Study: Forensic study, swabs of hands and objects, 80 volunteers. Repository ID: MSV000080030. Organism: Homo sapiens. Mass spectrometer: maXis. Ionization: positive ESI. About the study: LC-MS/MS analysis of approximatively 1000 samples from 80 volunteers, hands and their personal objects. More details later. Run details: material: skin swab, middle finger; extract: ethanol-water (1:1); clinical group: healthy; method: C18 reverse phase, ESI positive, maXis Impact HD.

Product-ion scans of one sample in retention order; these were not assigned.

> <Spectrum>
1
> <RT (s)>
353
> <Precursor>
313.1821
#MZ  height
91.0562  394
125.1001  517
133.0787  459
139.0422  549
141.1291  426
142.1701  443
143.0984  492
146.1920  361
149.0600  377
150.0630  418
153.1248  418
154.1276  517
156.1033  418
165.0883  533
167.0506  565
167.1457  549
189.1165  443
195.1342  394
198.0832  394
208.1513  418
220.2444  377
223.0708  385
240.1087  467
248.2031  418
248.2470  467
253.2172  418
266.2651  541
268.2540  508
272.2179  394
279.2300  771
287.1907  590
293.2025  1000
295.2233  574
296.1806  426
296.2957  803
297.2993  524
//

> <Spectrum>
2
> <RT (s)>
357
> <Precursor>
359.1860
#MZ  height
90.0782  110
107.0877  73
125.0889  71
137.0918  90
147.0755  94
148.9871  1000
157.1152  74
162.1261  97
165.1318  84
166.9990  73
171.1047  109
171.1348  71
173.1368  83
177.1232  87
177.1629  71
181.0845  79
193.1758  79
199.1386  83
200.1139  86
217.1693  99
217.1986  76
219.2047  96
225.1628  86
234.1883  73
247.0863  90
255.2108  81
277.1863  74
287.2109  93
295.2303  86
323.2449  94
325.7372  94
326.2827  80
343.2230  87
357.2177  97
357.3979  81
359.1828  443
//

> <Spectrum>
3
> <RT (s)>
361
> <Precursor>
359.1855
#MZ  height
105.0466  79
124.0773  88
130.0508  72
148.9869  1000
149.1221  69
149.9850  74
150.9827  66
151.1413  80
155.1462  77
163.0920  68
163.1149  83
164.1524  66
166.9890  102
167.1381  99
170.1740  79
175.1421  87
177.0916  69
179.1743  90
185.0843  70
187.1127  83
193.0268  70
199.0721  79
199.1703  88
203.1796  79
210.1754  84
215.1178  72
228.0957  76
238.1200  72
247.1115  68
255.2268  88
265.2380  81
296.2990  263
297.2471  72
357.3432  73
357.3858  95
359.1813  500
//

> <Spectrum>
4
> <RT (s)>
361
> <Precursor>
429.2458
#MZ  height
91.0487  186
114.0857  200
117.0583  218
129.0665  214
135.1183  186
171.1063  186
175.1052  221
179.1052  186
179.1397  221
189.1659  221
197.1158  300
207.1688  214
215.1368  268
223.1303  236
227.2019  221
235.2209  246
243.1278  229
245.1591  186
251.1118  214
252.1587  182
263.2410  189
281.1256  257
282.0830  193
282.2734  239
285.1932  196
298.2816  193
307.1390  229
309.2433  186
391.2267  221
393.3094  229
406.1985  200
409.2612  186
410.2662  211
419.2384  225
427.3426  346
429.2480  1000
//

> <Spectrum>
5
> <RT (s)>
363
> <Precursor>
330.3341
#MZ  height
87.0924  172
97.1178  219
107.0796  169
119.0867  145
125.0981  109
132.0901  127
136.0211  127
137.0967  142
141.0868  115
142.1348  175
143.0915  121
147.0853  231
147.1167  154
149.0616  121
149.1514  157
155.0968  189
188.0985  180
201.1279  151
217.2048  127
231.1444  133
255.2398  121
274.0450  136
283.1393  124
293.2496  157
295.2307  145
296.3282  145
311.2589  142
312.0992  133
312.2257  124
314.0796  148
315.1832  154
316.2464  169
328.0811  195
328.1784  112
328.3044  130
330.3337  1000
//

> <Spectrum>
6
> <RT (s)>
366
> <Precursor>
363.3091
#MZ  height
84.0946  279
89.0607  537
91.0714  318
97.0961  333
98.9837  244
99.0786  239
107.0877  284
110.1226  239
113.1300  269
121.0687  289
131.0706  368
133.0850  796
149.0565  284
151.0969  517
155.0891  259
159.1155  244
161.1279  224
169.2014  273
173.1221  254
183.1447  318
186.1322  259
195.1239  1000
199.0579  264
205.0511  273
208.1398  279
250.0983  318
257.2505  284
259.0934  323
265.2184  323
268.1107  249
272.0834  254
274.1432  254
323.2019  269
327.1666  279
338.2253  318
339.6929  298
//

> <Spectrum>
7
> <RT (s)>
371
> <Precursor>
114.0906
#MZ  height
113.0645  29
113.9583  84
113.9816  122
114.0908  1000
//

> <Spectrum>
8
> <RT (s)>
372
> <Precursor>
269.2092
#MZ  height
97.0648  649
97.1021  639
101.0573  619
107.0857  505
109.0987  557
110.1038  526
111.0822  742
119.0865  567
125.0624  546
127.1115  505
135.0813  691
135.1183  763
137.1314  536
148.1214  495
149.0906  485
155.1408  485
159.1131  773
160.0548  577
160.1202  825
167.1381  670
181.1622  649
187.1399  495
195.1120  660
205.1990  680
205.2277  516
210.1350  660
215.1750  567
225.2253  722
229.0695  536
233.2021  897
234.1915  464
235.2035  1000
250.2184  629
251.2007  752
252.2376  516
253.2141  784
//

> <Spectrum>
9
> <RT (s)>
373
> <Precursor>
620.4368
#MZ  height
89.0604  258
117.0754  253
131.0683  279
133.0836  468
135.1182  296
139.0750  262
144.0679  365
165.0898  309
179.0944  283
193.0571  301
215.0769  292
227.9185  258
231.1747  258
233.1772  498
239.1618  288
241.1201  292
267.1190  279
277.2153  523
306.2093  305
325.0882  318
331.9737  275
337.0893  283
351.2464  288
367.0568  258
431.2241  275
451.7690  335
543.3069  283
577.1278  592
577.1381  683
578.1527  498
600.3911  348
603.4075  271
606.4338  258
617.3579  361
617.4185  339
620.4326  1000
//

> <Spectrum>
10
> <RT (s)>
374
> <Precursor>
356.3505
#MZ  height
82.0239  72
90.0669  74
97.0966  80
101.0153  81
105.0649  89
113.1047  80
122.0660  83
127.1114  96
129.1275  71
131.0888  78
142.1772  86
147.0803  71
166.0860  80
171.0282  97
174.0545  87
189.1248  74
209.1563  77
227.1200  162
235.1994  83
245.1839  84
246.1592  81
254.2843  109
291.1356  86
291.2034  81
293.0313  86
294.3224  77
309.2031  129
312.2814  80
322.1451  86
332.3069  75
339.2425  80
340.2831  96
342.3581  77
354.3372  72
354.3645  97
356.3518  1000
//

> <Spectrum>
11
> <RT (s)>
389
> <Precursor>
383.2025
#MZ  height
91.0523  334
91.0694  149
96.0879  138
111.1177  155
123.1202  125
137.1312  123
159.0151  121
185.0137  121
193.1121  121
195.1701  131
199.0466  136
241.1261  144
241.2403  138
249.0618  127
250.8595  123
268.1333  134
270.1716  153
270.9040  134
278.2429  131
283.2599  190
284.2603  166
311.1124  127
327.1382  205
341.2139  418
342.2217  131
346.2492  134
352.3991  140
359.2239  864
360.2301  392
361.2827  142
364.1843  192
365.2154  136
365.2686  129
379.2326  140
381.3204  190
383.2062  1000
//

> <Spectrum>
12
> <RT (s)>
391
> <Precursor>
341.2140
#MZ  height
85.0984  333
91.0503  358
95.0910  352
99.1173  340
113.1343  296
115.0893  438
123.1137  346
127.1047  407
131.0729  333
135.0304  432
143.8317  309
159.1180  290
163.0707  716
177.0228  302
177.1815  278
185.0274  364
187.0664  401
193.1178  315
197.2276  340
209.0769  420
212.2090  358
213.9792  346
221.1805  302
232.2212  333
241.2251  376
283.2638  580
284.2673  327
295.2269  537
296.2353  364
296.2593  290
303.2527  352
311.1899  309
317.1587  333
333.2280  364
339.1070  340
341.2121  1000
//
